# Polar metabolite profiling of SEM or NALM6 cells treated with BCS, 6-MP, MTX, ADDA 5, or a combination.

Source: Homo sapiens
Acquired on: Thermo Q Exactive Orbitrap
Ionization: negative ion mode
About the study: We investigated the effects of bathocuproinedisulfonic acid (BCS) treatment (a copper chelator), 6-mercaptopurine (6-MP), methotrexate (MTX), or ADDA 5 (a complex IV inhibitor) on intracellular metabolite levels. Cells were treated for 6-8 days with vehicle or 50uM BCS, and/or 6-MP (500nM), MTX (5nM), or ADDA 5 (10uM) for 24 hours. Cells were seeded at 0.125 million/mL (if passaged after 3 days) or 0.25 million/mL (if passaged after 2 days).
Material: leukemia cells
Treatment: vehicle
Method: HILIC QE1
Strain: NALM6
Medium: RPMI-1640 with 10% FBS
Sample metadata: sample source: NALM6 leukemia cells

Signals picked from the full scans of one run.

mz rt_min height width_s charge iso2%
229.977 14.66 3.2e6 3 1 5
381.971 14.66 2.6e6 3 - -
194.906 14.66 1.4e6 15 - -
251.016 14.66 9.4e5 8 1 -
293.176 14.66 8.1e5 3 - -
382.964 14.66 4.5e5 3 - -
134.895 14.66 4.1e5 15 - -
80.965 14.71 1.3e6 5 - -
254.016 14.71 4.3e5 9 - -
105.019 14.74 2.6e6 18 - -
138.020 14.74 2.5e6 30 - -
116.929 14.74 1.4e6 15 - -
172.958 14.74 1.2e6 38 - -
154.948 14.74 5.0e5 28 - -
322.981 14.74 4.4e5 7 - -
275.014 14.74 4.3e5 7 - -
155.000 14.74 4.2e5 7 - -
103.004 14.79 6.4e5 7 - -
306.986 14.85 2.6e6 5 1 10
390.032 14.85 1.6e6 5 1 2
366.971 14.85 1.2e6 5 1 -
257.982 14.85 7.2e5 5 1 28
364.991 14.85 7.1e5 5 1 -
255.233 14.85 7.1e5 5 1 -
166.999 14.85 5.3e5 21 - -
322.981 14.85 4.4e5 5 - -
275.014 14.85 4.1e5 5 1 -
381.971 14.87 2.6e6 5 1 8
335.017 14.87 2.3e6 6 - -
378.989 14.88 1.8e6 5 - -
426.956 14.88 6.5e5 4 1 -
254.016 14.88 4.0e5 5 - -
115.004 14.90 1.1e6 57 - -
103.004 14.90 8.2e5 7 - -
88.988 14.93 2.2e6 18 - -
80.965 14.96 1.4e6 39 - -
85.004 14.96 4.9e5 33 - -
378.989 15.07 6.8e6 4 1 4
105.019 15.07 2.6e6 8 - -
306.986 15.07 2.6e6 3 1 7
366.971 15.07 2.0e6 3 - -
381.970 15.07 1.9e6 4 1 6
426.955 15.07 1.8e6 4 1 8
322.981 15.07 1.0e6 3 - -
396.961 15.07 9.9e5 4 1 4
390.032 15.07 7.2e5 4 1 -
335.008 15.07 6.6e5 3 1 -
291.009 15.07 6.6e5 3 1 7
257.982 15.07 6.2e5 4 - -
229.977 15.07 6.1e5 4 - -
244.008 15.07 5.0e5 3 - -
432.943 15.07 4.8e5 3 - -
275.014 15.07 4.7e5 3 - -
170.010 15.15 2.8e6 18 - -
138.020 15.15 2.2e6 56 - -
123.999 15.15 1.0e6 46 - -
155.001 15.15 8.5e5 18 - -
291.009 15.15 6.5e5 10 - -
155.993 15.15 6.5e5 26 - -
215.003 15.15 6.0e5 47 1 -
432.942 15.15 6.0e5 9 1 8
410.932 15.15 4.7e5 9 - -
510.886 15.15 4.3e5 9 - -
138.986 15.15 4.0e5 18 - -
410.938 15.15 3.9e5 12 - -
127.004 15.18 1.7e6 47 - -
106.996 15.18 1.3e6 26 - -
122.025 15.18 1.1e6 129 - -
136.041 15.18 1.0e6 128 1 -
110.025 15.18 9.8e5 56 - -
168.984 15.18 7.1e5 20 - -
212.974 15.18 5.6e5 13 - -
154.947 15.18 5.0e5 11 - -
167.976 15.18 4.6e5 21 - -
322.981 15.20 1.2e6 10 1 10
306.986 15.23 2.6e6 10 - -
426.955 15.23 2.1e6 9 1 8
366.971 15.23 2.0e6 10 - -
335.008 15.23 7.7e5 9 - -
257.982 15.23 7.6e5 9 - -
89.025 15.26 1.0e6 54 - -
103.004 15.26 5.6e5 7 - -
117.019 15.34 9.9e5 31 - -
100.986 15.34 4.4e5 34 - -
105.019 15.37 2.7e6 74 - -
88.004 15.37 9.4e5 108 - -
257.982 15.37 7.0e5 28 - -
94.993 15.37 4.5e5 20 - -
103.004 15.48 4.3e5 7 - -
336.021 15.55 4.1e5 28 - -
88.988 15.56 1.8e6 25 - -
251.016 15.58 9.1e5 20 1 -
254.016 15.58 4.2e5 8 - -
116.929 15.69 1.4e6 28 - -
226.018 15.72 4.3e5 33 - -
389.978 15.75 5.5e5 23 - -
94.993 15.75 4.1e5 25 - -
116.929 15.86 1.5e6 7 - -
779.959 15.86 1.2e6 16 1 25
363.978 15.88 7.2e6 8 1 6
389.476 15.88 1.9e6 16 - -
127.004 15.88 1.4e6 56 - -
99.009 15.88 7.2e5 15 - -
103.004 15.99 6.7e5 7 - -
80.965 16.08 9.3e5 38 - -
75.009 16.08 7.2e5 102 - -
106.996 16.10 1.1e6 44 - -
123.999 16.10 8.5e5 56 - -
89.025 16.29 9.1e5 23 - -
105.019 16.49 2.1e6 11 - -
425.972 16.57 1.6e6 15 - -
106.996 16.59 1.1e6 18 - -
116.929 16.62 1.8e6 34 - -
158.976 16.62 7.7e5 21 - -
401.960 16.65 2.1e6 18 1 8
272.884 16.65 5.4e5 36 - -
268.977 16.73 3.9e5 23 1 -
105.019 16.76 2.2e6 18 - -
127.004 16.76 1.1e6 18 - -
89.025 16.76 8.7e5 36 - -
80.965 16.76 8.6e5 64 - -
106.996 16.79 9.5e5 11 - -
116.929 16.92 1.8e6 33 - -
